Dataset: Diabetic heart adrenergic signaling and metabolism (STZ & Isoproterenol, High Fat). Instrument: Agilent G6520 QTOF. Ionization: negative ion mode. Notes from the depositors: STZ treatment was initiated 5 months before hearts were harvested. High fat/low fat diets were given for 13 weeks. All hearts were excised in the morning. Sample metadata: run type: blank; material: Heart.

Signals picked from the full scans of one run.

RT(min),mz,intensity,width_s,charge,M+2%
5.79,121.022,2.5e3,9,-,-
5.79,134.888,1.4e3,35,-,-
5.81,508.256,3.7e3,17,1,-
5.82,161.037,1.9e3,12,-,-
5.84,866.537,3.7e3,42,1,28
5.84,190.044,3.1e3,9,-,-
5.84,177.014,2.8e3,8,-,-
5.84,147.058,2.3e3,12,-,-
5.84,843.517,1.9e3,13,-,-
5.86,173.090,1.6e3,13,-,-
5.86,197.020,1.4e3,8,-,-
5.89,134.053,5.0e3,12,-,-
5.89,176.031,1.9e3,12,-,-
5.89,166.012,1.4e3,7,-,-
5.91,616.455,2.4e3,34,-,-
5.92,965.969,1.8e3,174,1,-
5.92,764.537,1.4e3,23,-,-
5.96,214.134,3.3e3,9,-,-
5.96,857.490,1.5e3,32,1,-
5.97,238.014,5.4e3,23,-,-
5.97,260.833,1.6e3,33,-,-
5.97,317.954,1.6e3,11,-,-
5.97,154.040,1.5e3,22,-,-
5.99,429.357,2.4e3,29,-,-
6.01,122.960,5.6e3,20,-,-
6.01,130.077,2.9e3,32,-,-
6.01,242.053,2.2e3,13,-,-
6.01,196.050,2.2e3,54,-,-
6.01,314.796,1.4e3,30,-,-
6.02,258.836,4.3e3,33,-,-
6.02,128.027,4.0e3,93,-,-
6.02,865.550,3.9e3,43,-,-
6.02,261.994,1.5e3,22,-,-
6.06,299.978,2.0e3,12,-,-
6.07,259.996,3.8e3,25,-,-
6.07,308.000,2.8e3,19,-,-
6.07,365.958,2.4e3,21,-,-
6.07,162.952,2.1e3,24,-,-
6.07,405.943,1.6e3,14,-,-
6.09,256.839,4.6e3,33,-,-
6.09,248.883,3.9e3,31,-,-
6.09,200.879,3.7e3,35,-,-
6.09,354.842,2.8e3,17,-,-
6.09,288.876,2.1e3,26,-,-
6.11,228.921,5.9e3,25,-,-
6.11,180.917,5.7e3,37,-,-
6.11,410.806,4.8e3,29,-,-
6.11,458.810,4.2e3,35,-,-
6.11,362.801,3.6e3,29,-,-
6.11,346.833,2.8e3,29,-,-
6.11,462.747,2.6e3,28,-,-
6.11,182.914,2.0e3,34,-,-
6.11,172.006,1.8e3,41,-,-
6.11,145.054,1.5e3,11,-,-
6.11,413.961,1.4e3,16,-,-
6.12,344.836,4.4e3,25,-,-
6.12,262.057,4.3e3,79,-,-
6.12,392.840,4.2e3,29,-,-
6.12,412.801,3.4e3,30,-,-
6.12,402.793,3.1e3,29,-,-
6.12,334.882,3.0e3,22,-,-
6.12,420.759,2.2e3,26,-,-
6.12,298.828,2.1e3,28,-,-
6.12,872.526,1.7e3,16,-,-
6.14,468.763,3.6e3,29,-,-
6.14,240.871,3.2e3,34,-,-
6.14,404.790,3.2e3,25,-,-
6.14,452.794,2.4e3,29,-,-
6.14,296.831,2.2e3,30,-,-
6.14,316.794,1.9e3,28,-,-
6.14,624.709,1.8e3,8,-,-
6.14,394.838,1.4e3,23,-,-
6.14,478.714,1.3e3,25,-,-
6.16,364.798,3.4e3,30,-,-
6.16,520.710,2.1e3,21,-,-
6.16,233.987,1.8e3,14,-,-
6.16,424.753,1.4e3,25,-,-
6.17,198.882,5.6e3,34,-,-
6.17,450.797,3.5e3,29,-,-
6.17,510.753,2.5e3,26,-,-
6.17,376.890,2.4e3,17,-,-
6.17,682.675,2.3e3,15,-,-
6.17,440.844,1.7e3,46,-,-
6.17,224.924,1.7e3,11,-,-
6.17,728.686,1.6e3,20,-,-
6.17,636.660,1.6e3,13,-,-
6.17,710.725,1.5e3,8,-,-
6.19,306.841,4.5e3,28,-,-
6.19,400.852,4.4e3,55,-,-
6.19,576.718,3.3e3,27,-,-
6.19,574.725,2.8e3,16,-,-
6.19,422.755,2.7e3,27,-,-
6.19,614.717,2.6e3,26,-,-
6.19,622.732,2.5e3,22,-,-
6.19,558.755,2.1e3,30,-,-
6.19,692.638,1.5e3,14,-,-
6.21,516.768,3.7e3,29,-,-
6.21,470.760,3.3e3,29,-,-
6.21,528.717,3.0e3,27,-,-
6.21,564.771,2.7e3,27,-,-
